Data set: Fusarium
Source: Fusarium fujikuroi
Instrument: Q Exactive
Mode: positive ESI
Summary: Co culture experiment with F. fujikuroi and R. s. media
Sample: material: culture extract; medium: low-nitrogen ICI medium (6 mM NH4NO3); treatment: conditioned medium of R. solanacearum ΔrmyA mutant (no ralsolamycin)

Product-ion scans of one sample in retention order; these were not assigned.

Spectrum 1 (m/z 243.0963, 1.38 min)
['243.0956' '100', '148.0187' '60', '130.0085' '29', '203.0531' '29', '120.0813' '12', '70.0662' '10', '97.0085' '5', '90.9775' '5', '107.9676' '4', '217.1342' '3']

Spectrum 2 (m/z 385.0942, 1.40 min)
['247.0394' '100', '205.0291' '79', '229.0289' '76', '265.0500' '71', '203.0532' '57', '357.1495' '54', '163.0183' '54', '145.0079' '46', '175.0185' '35', '187.0186' '33']

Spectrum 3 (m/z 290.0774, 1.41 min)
['200.0445' '100', '191.0392' '78', '170.0336' '28', '161.0284' '20', '182.0339' '16', '155.0284' '15', '219.0178' '12', '73.0294' '12', '201.0523' '11', '85.0292' '10']

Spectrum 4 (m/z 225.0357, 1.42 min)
['104.9930' '100', '90.9775' '44', '116.9927' '18', '135.0033' '7', '62.9828' '4', '186.0473' '4', '155.9746' '4', '200.9728' '4', '177.9566' '3', '86.0972' '2']

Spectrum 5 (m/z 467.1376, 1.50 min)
['245.0633' '100', '173.0923' '18', '265.0231' '10', '246.0668' '10', '247.0803' '5', '175.0281' '5', '467.1345' '5', '223.0490' '5', '151.0728' '5', '149.0125' '4']

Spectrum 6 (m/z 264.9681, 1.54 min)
['204.9650' '100', '61.0117' '21', '205.9656' '11', '176.9698' '11', '203.9687' '9', '206.9623' '8', '142.9507' '8', '197.0925' '5', '186.9403' '4', '89.0242' '3']

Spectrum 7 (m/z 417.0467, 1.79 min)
['157.0112' '100', '239.0166' '78', '185.9648' '32', '223.9800' '28', '167.9540' '18', '165.9383' '17', '257.0273' '16', '317.0308' '16', '183.9492' '13', '345.1187' '10']

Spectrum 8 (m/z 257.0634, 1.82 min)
['196.9568' '100', '178.9462' '80', '134.9565' '26', '161.0710' '25', '150.9512' '25', '152.9666' '23', '257.0630' '22', '184.0971' '15', '198.9562' '13', '154.9672' '11']

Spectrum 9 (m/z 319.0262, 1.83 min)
['241.0118' '100', '180.9845' '60', '227.0527' '56', '162.9737' '37', '159.0068' '34', '317.0837' '25', '301.0538' '24', '185.0427' '18', '213.0175' '18', '317.1204' '14']

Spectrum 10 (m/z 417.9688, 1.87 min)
['157.0111' '100', '239.0165' '75', '185.9649' '54', '223.9800' '40', '167.9540' '28', '165.9383' '26', '183.9488' '19', '150.9514' '16', '257.0276' '15', '267.9695' '13']

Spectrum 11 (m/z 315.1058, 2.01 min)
['315.1053' '100', '243.0477' '97', '195.0635' '10', '244.0510' '9', '117.0552' '7', '245.0653' '7', '70.0662' '7', '178.9658' '5', '174.9916' '5', '215.0535' '5']

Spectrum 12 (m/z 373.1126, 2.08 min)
['127.0394' '100', '195.9491' '75', '153.0184' '60', '373.1094' '54', '211.0603' '53', '169.0496' '33', '117.0550' '28', '179.0341' '25', '213.9596' '25', '211.9624' '20']
